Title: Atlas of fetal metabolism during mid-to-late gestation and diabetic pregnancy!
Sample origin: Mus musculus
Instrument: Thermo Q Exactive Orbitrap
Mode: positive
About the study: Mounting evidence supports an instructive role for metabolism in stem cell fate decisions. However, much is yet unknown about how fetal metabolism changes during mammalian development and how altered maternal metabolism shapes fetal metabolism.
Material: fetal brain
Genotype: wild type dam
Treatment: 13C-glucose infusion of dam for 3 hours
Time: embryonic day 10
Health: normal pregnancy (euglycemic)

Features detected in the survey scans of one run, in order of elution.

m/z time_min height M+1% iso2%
228.9495 20.67 1.1e4 - -
421.3195 20.67 5.8e3 - -
287.2200 20.67 4.1e3 - -
168.9452 20.73 4.3e4 - -
218.9475 20.73 2.5e4 - -
113.0707 20.73 5.2e3 - -
206.1015 20.73 4.5e3 - -
200.1716 20.73 4.0e3 - -
199.0135 20.73 4.0e3 - -
143.0389 20.79 1.3e5 - -
120.0232 20.79 1.7e4 - -
340.9138 20.79 1.7e4 - -
162.0698 20.79 9.9e3 - -
362.8957 20.79 9.7e3 - -
184.9604 20.79 9.4e3 - -
91.0540 20.79 4.7e3 - -
122.0961 20.79 4.4e3 - -
142.9474 20.85 3.0e4 - -
212.0515 20.85 1.4e4 - -
206.9427 20.85 1.2e4 - -
212.0679 20.85 9.2e3 - -
180.9632 20.85 8.3e3 - -
227.1992 20.85 4.7e3 - -
186.9110 20.85 4.5e3 - -
206.1380 20.85 3.9e3 - -
142.0512 20.90 7.5e3 - -
164.0909 20.90 6.9e3 - -
121.9727 20.90 6.2e3 - -
250.9319 20.90 6.0e3 - -
358.8863 20.90 5.9e3 - -
118.0999 20.90 5.4e3 - -
172.1687 20.90 5.1e3 - -
213.1317 20.90 4.7e3 - -
212.1196 20.97 8.9e3 - -
165.0697 20.97 7.2e3 - -
354.0336 20.97 5.4e3 - -
130.0646 20.97 4.9e3 - -
193.1425 20.97 4.6e3 - -
212.0129 21.02 2.6e4 - -
221.0730 21.02 4.7e3 - -
212.0732 21.08 1.8e4 - -
196.9659 21.08 1.3e4 - -
321.9107 21.08 7.3e3 - -
124.0433 21.08 4.8e3 - -
284.1951 21.14 4.4e3 - -
232.1896 21.20 4.3e3 - -
212.0898 21.26 9.9e4 - -
223.9531 21.26 9.5e3 - -
422.8615 21.26 7.8e3 - -
129.0654 21.26 5.7e3 - -
400.8795 21.26 4.5e3 - -
296.9163 21.31 4.4e3 - -
221.0222 21.31 4.4e3 - -
212.0608 21.38 5.3e4 - -
212.1253 21.38 5.1e4 - -
145.0181 21.38 2.0e4 - -
199.9790 21.38 1.0e4 - -
262.9368 21.38 9.9e3 - -
180.0020 21.38 9.5e3 - -
217.9488 21.38 8.6e3 - -
308.0893 21.38 6.8e3 - -
169.0851 21.38 5.9e3 - -
306.9267 21.38 5.9e3 - -
189.1222 21.38 5.6e3 - -
277.9719 21.38 5.2e3 - -
223.0493 21.38 5.2e3 - -
297.9584 21.44 2.6e4 - -
274.9923 21.44 2.4e4 - -
212.0703 21.44 1.2e4 - -
203.9926 21.44 1.1e4 - -
278.9264 21.44 6.9e3 - -
116.0016 21.44 6.1e3 - -
294.0235 21.44 5.4e3 - -
371.3133 21.44 5.0e3 - -
122.0960 21.44 4.2e3 - -
201.9720 21.49 7.1e3 - -
270.1794 21.49 5.7e3 - -
384.2186 21.49 4.5e3 - -
452.8780 21.49 4.3e3 - -
211.1684 21.49 4.3e3 - -
147.1678 21.49 3.8e3 - -
195.9819 21.55 3.6e4 - -
360.9002 21.55 5.7e3 - -
81.0172 21.55 5.2e3 - -
331.0002 21.55 4.5e3 - -
253.9652 21.55 4.0e3 - -
212.0127 21.61 2.0e4 - -
423.1806 21.61 5.8e3 - -
224.9401 21.61 4.9e3 - -
212.0585 21.67 5.3e4 - -
121.0185 21.67 2.6e4 - -
198.0959 21.67 7.6e3 - -
212.3408 21.67 6.3e3 - -
258.9270 21.67 6.3e3 - -
118.0496 21.67 4.8e3 - -
212.1137 21.73 2.4e4 - -
212.1358 21.73 2.1e4 - -
212.0501 21.73 1.2e4 - -
403.9354 21.73 8.9e3 - -
280.9821 21.73 4.9e3 - -
181.1213 21.73 4.8e3 - -
287.2199 21.73 4.2e3 - -
294.0543 21.78 5.8e3 - -
222.9195 21.78 5.7e3 - -
268.1024 21.78 4.7e3 - -
299.9545 21.78 4.7e3 - -
138.0543 21.78 4.1e3 - -
119.0392 21.84 1.3e5 - -
277.9559 21.84 1.0e4 - -
198.0000 21.90 3.4e4 - -
251.9767 21.90 2.0e4 - -
233.9664 21.90 1.5e4 - -
156.0020 21.90 1.3e4 - -
298.9200 21.90 5.8e3 - -
300.2001 21.90 5.7e3 - -
284.1951 21.90 4.6e3 - -
213.0638 21.90 4.4e3 - -
206.1379 21.90 4.2e3 - -
123.0399 21.96 1.0e5 - -
250.9928 21.96 3.0e4 - -
142.0049 21.96 2.7e4 - -
168.0429 21.96 1.5e4 - -
300.9216 21.96 1.2e4 - -
162.0446 21.96 1.1e4 - -
257.9659 21.96 6.5e3 - -
200.9498 21.96 6.0e3 - -
205.1174 21.96 5.4e3 - -
375.9231 21.96 5.2e3 - -
164.0239 21.96 5.0e3 - -
219.9817 22.02 3.7e4 - -
174.0001 22.02 2.7e4 - -
198.9608 22.02 1.1e4 - -
102.0129 22.02 7.7e3 - -
264.9322 22.02 6.5e3 - -
384.9031 22.02 6.4e3 - -
138.0699 22.02 5.2e3 - -
545.9958 22.02 5.1e3 - -
226.0963 22.02 4.4e3 - -
154.0855 22.02 4.3e3 - -
197.0159 22.07 7.7e4 - -
273.9585 22.07 5.4e4 - -
178.9678 22.07 1.5e4 - -
203.0055 22.07 1.3e4 - -
359.9200 22.07 1.1e4 - -
82.0140 22.07 6.6e3 - -
274.9578 22.07 6.5e3 - -
175.9891 22.07 5.0e3 - -
217.0058 22.07 4.9e3 - -
253.9653 22.07 4.9e3 - -
332.0516 22.07 4.9e3 - -
207.0719 22.07 4.9e3 - -
198.0157 22.07 4.2e3 - -
173.0161 22.13 2.6e4 - -
163.0286 22.13 2.2e4 - -
269.0029 22.13 1.2e4 - -
259.9613 22.13 8.3e3 - -
288.1941 22.13 5.8e3 - -
88.0579 22.13 5.6e3 - -
206.1015 22.13 4.7e3 - -
135.0661 22.20 3.4e4 - -
274.9424 22.20 1.8e4 - -
245.0186 22.20 1.2e4 - -
174.0125 22.20 8.4e3 - -
155.9895 22.20 7.5e3 - -
125.0189 22.20 7.0e3 - -
159.0069 22.20 7.0e3 - -
118.0053 22.20 6.8e3 - -
282.9235 22.20 6.4e3 - -
100.0393 22.20 5.3e3 - -
335.9050 22.20 4.7e3 - -
171.0878 22.20 4.7e3 - -
199.9950 22.25 2.9e4 - -
216.0470 22.25 9.6e3 - -
222.9451 22.25 8.9e3 - -
325.9587 22.25 8.3e3 - -
219.9701 22.25 7.8e3 - -
260.9418 22.25 5.4e3 - -
242.9981 22.25 4.9e3 - -
247.9816 22.31 1.9e4 - -
212.1195 22.31 8.9e3 - -
271.0889 22.31 5.8e3 - -
141.0502 22.37 6.2e4 - -
95.0396 22.37 1.3e4 - -
130.0494 22.37 1.3e4 - -
139.0287 22.37 1.1e4 - -
260.9962 22.37 1.0e4 - -
143.0478 22.37 9.4e3 - -
112.0755 22.37 5.2e3 - -
139.0172 22.42 1.3e5 5 -
182.0228 22.42 5.7e4 - -
215.9725 22.42 1.5e4 - -
212.1732 22.42 1.1e4 - -
337.9386 22.42 8.8e3 - -
143.0296 22.42 8.4e3 - -
281.9690 22.42 7.0e3 - -
437.8963 22.42 6.0e3 - -
188.0235 22.42 5.6e3 - -
116.1067 22.42 4.9e3 - -
263.9591 22.42 4.7e3 - -
122.0960 22.42 4.5e3 - -
164.0661 22.49 1.6e5 12 -
166.0454 22.49 1.0e5 13 -
163.0320 22.49 2.0e4 - -
212.1166 22.49 1.7e4 - -
125.0374 22.49 1.4e4 - -
218.9832 22.49 7.8e3 - -
225.0191 22.49 6.7e3 - -
419.9127 22.49 6.0e3 - -
84.0446 22.49 5.5e3 - -
254.0621 22.49 5.4e3 - -
221.0730 22.49 3.7e3 - -
212.1764 22.54 2.7e4 - -
180.0435 22.54 2.6e4 - -
140.9965 22.54 1.6e4 - -
124.0407 22.54 1.3e4 - -
260.9108 22.54 8.1e3 - -
183.0971 22.54 5.4e3 - -
291.0669 22.60 1.8e4 - -
197.0079 22.60 1.5e4 - -
282.9714 22.60 1.5e4 - -
239.9628 22.60 1.4e4 - -
157.0278 22.60 1.2e4 - -
220.9183 22.60 8.5e3 - -
312.9986 22.60 7.8e3 - -
304.9350 22.60 6.9e3 - -
155.9810 22.60 4.3e3 - -
186.9432 22.66 6.0e4 - -
122.0059 22.66 5.1e4 15 14
120.9719 22.66 4.9e4 - -
137.9832 22.66 4.2e4 - -
97.9913 22.66 4.0e4 - -
202.9207 22.66 3.9e4 - -
162.9282 22.66 3.1e4 - -
274.0554 22.66 2.8e4 - -
275.0894 22.66 2.5e4 - -
203.9548 22.66 2.4e4 - -
226.9352 22.66 2.3e4 - -
166.0636 22.66 2.3e4 - -
136.9492 22.66 1.9e4 - -
195.9762 22.66 1.6e4 - -
96.9573 22.66 1.6e4 - -
261.9444 22.66 9.5e3 - -
223.9850 22.66 9.0e3 - -
219.9880 22.66 7.1e3 - -
267.9751 22.66 5.8e3 - -
437.9225 22.66 5.1e3 - -
139.0747 22.66 5.0e3 - -
276.0525 22.66 4.9e3 - -
212.0773 22.72 1.8e4 - -
290.0330 22.72 1.8e4 - -
356.0038 22.72 1.0e4 - -
217.1785 22.77 3.5e4 - -
126.0521 22.77 1.7e4 - -
173.1277 22.77 1.5e4 - -
202.0676 22.77 1.5e4 - -
296.0497 22.77 1.4e4 - -
196.1169 22.77 8.4e3 - -
212.3406 22.77 6.5e3 - -
432.2356 22.83 1.0e5 28 -
212.1251 22.83 5.8e4 - -
351.9353 22.83 3.6e4 - -
212.0803 22.83 2.9e4 - -
346.9799 22.83 2.6e4 - -
423.2467 22.83 2.4e4 - -
394.3506 22.83 2.2e4 - -
306.2983 22.83 1.8e4 - -
162.1117 22.83 1.6e4 - -
212.1106 22.83 1.6e4 - -
545.9961 22.83 1.5e4 - -
287.2201 22.83 1.4e4 - -
348.3087 22.83 1.4e4 - -
299.2565 22.83 1.4e4 - -
452.8791 22.83 1.3e4 - -
408.3660 22.83 1.2e4 - -
243.1365 22.83 1.1e4 - -
452.3919 22.83 1.1e4 - -
292.2829 22.83 1.0e4 - -
421.1709 22.83 9.8e3 - -
223.0624 22.83 8.1e3 - -
279.1576 22.88 2.9e5 17 -
290.2673 22.88 1.6e5 17 -
278.2099 22.88 9.9e4 20 -
212.0607 22.88 8.5e4 - -
415.2091 22.88 6.5e4 25 -
445.9152 22.88 5.9e4 - -
304.2465 22.88 5.4e4 - -
212.1306 22.88 4.5e4 - -
332.2775 22.88 4.4e4 - -
315.2513 22.88 3.6e4 - -
381.2953 22.88 3.2e4 - -
212.0722 22.88 3.1e4 - -
212.1135 22.88 3.1e4 - -
288.2516 22.88 2.8e4 - -
318.2984 22.88 2.8e4 - -
212.0112 22.88 2.7e4 - -
353.2642 22.88 2.7e4 - -
374.9012 22.88 2.5e4 - -
375.9353 22.88 2.1e4 - -
438.3763 22.88 2.1e4 - -
216.1948 22.88 1.9e4 - -
376.3398 22.88 1.8e4 - -
255.2306 22.88 1.7e4 - -
91.0538 22.88 1.7e4 - -
316.2827 22.88 1.7e4 - -
249.1841 22.88 1.7e4 - -
161.0953 22.88 1.7e4 - -
482.4024 22.88 1.6e4 - -
246.1950 22.88 1.3e4 - -
370.9800 22.88 1.3e4 - -
373.9428 22.88 1.2e4 - -
399.2484 22.88 1.2e4 - -
209.1890 22.88 1.1e4 - -
241.2151 22.88 1.1e4 - -
267.1704 22.88 9.7e3 - -
380.3347 22.88 9.0e3 - -
453.9021 22.88 9.0e3 - -
450.0080 22.88 9.0e3 - -
149.0227 22.94 2.0e5 9 -
314.1450 22.94 1.4e5 10 -
238.1788 22.94 1.1e5 13 -
447.9122 22.94 1.1e5 - -
430.8857 22.94 8.9e4 - -
449.9092 22.94 8.4e4 - -
432.8827 22.94 7.1e4 - -
212.0857 22.94 6.8e4 - -
205.0850 22.94 6.6e4 - -
330.1681 22.94 5.6e4 - -
272.2569 22.94 5.4e4 - -
428.8887 22.94 4.7e4 - -
295.2363 22.94 4.4e4 - -
214.1790 22.94 4.1e4 - -
451.9062 22.94 3.9e4 - -
258.2413 22.94 3.9e4 - -
406.2201 22.94 3.7e4 - -
186.1844 22.94 3.6e4 - -
300.2879 22.94 3.4e4 - -
258.2049 22.94 3.3e4 - -
244.2257 22.94 3.1e4 - -
434.8796 22.94 2.8e4 - -
256.2256 22.94 2.8e4 - -
198.1844 22.94 2.8e4 - -
330.2155 22.94 2.8e4 - -
231.1152 22.94 2.8e4 - -
680.4765 22.94 2.8e4 - -
211.1683 22.94 2.7e4 - -
267.2050 22.94 2.5e4 - -
353.2049 22.94 2.5e4 - -
222.1478 22.94 2.3e4 - -
225.1948 22.94 2.2e4 - -
355.3661 22.94 2.2e4 - -
227.1992 22.94 2.2e4 - -
144.1377 22.94 1.9e4 - -
418.8907 22.94 1.9e4 - -
310.1994 22.94 1.9e4 - -
219.0977 22.94 1.8e4 - -
313.1884 22.94 1.8e4 - -
166.0855 22.94 1.8e4 - -
299.3038 22.94 1.7e4 - -
212.1188 22.94 1.7e4 - -
336.3241 22.94 1.7e4 - -
262.2364 22.94 1.7e4 - -
242.2100 22.94 1.7e4 - -
378.8984 22.94 1.6e4 - -
223.1679 22.94 1.6e4 - -
335.1556 22.94 1.5e4 - -
177.1265 22.94 1.5e4 - -
286.2725 22.94 1.5e4 - -
328.2001 22.94 1.5e4 - -
251.1263 22.94 1.5e4 - -
232.1895 22.94 1.4e4 - -
156.1376 22.94 1.4e4 - -
293.2205 22.94 1.4e4 - -
182.1166 22.94 1.3e4 - -
283.2617 22.94 1.3e4 - -
230.2099 22.94 1.3e4 - -
240.1948 22.94 1.3e4 - -
201.1841 22.94 1.2e4 - -
257.2208 22.94 1.2e4 - -
222.1838 22.94 1.2e4 - -
253.1895 22.94 1.2e4 - -
239.1269 22.94 1.1e4 - -
270.2780 22.94 1.1e4 - -
146.1168 22.94 1.0e4 - -
424.3606 22.94 1.0e4 - -
346.3295 22.94 9.5e3 - -
221.0162 22.94 9.2e3 - -
280.9821 22.94 9.0e3 - -
171.0874 22.94 7.5e3 - -
237.1949 22.99 2.5e5 14 -
400.2420 22.99 2.2e5 20 -
338.3397 22.99 2.1e5 23 -
249.1948 22.99 1.3e5 16 8
256.2620 22.99 1.2e5 17 -
383.2154 22.99 1.0e5 20 -
117.0696 22.99 9.8e4 - -
250.1789 22.99 8.8e4 18 -
236.0724 22.99 8.7e4 - -
158.1532 22.99 8.1e4 - -
228.2310 22.99 7.1e4 - -
172.1687 22.99 4.9e4 - -
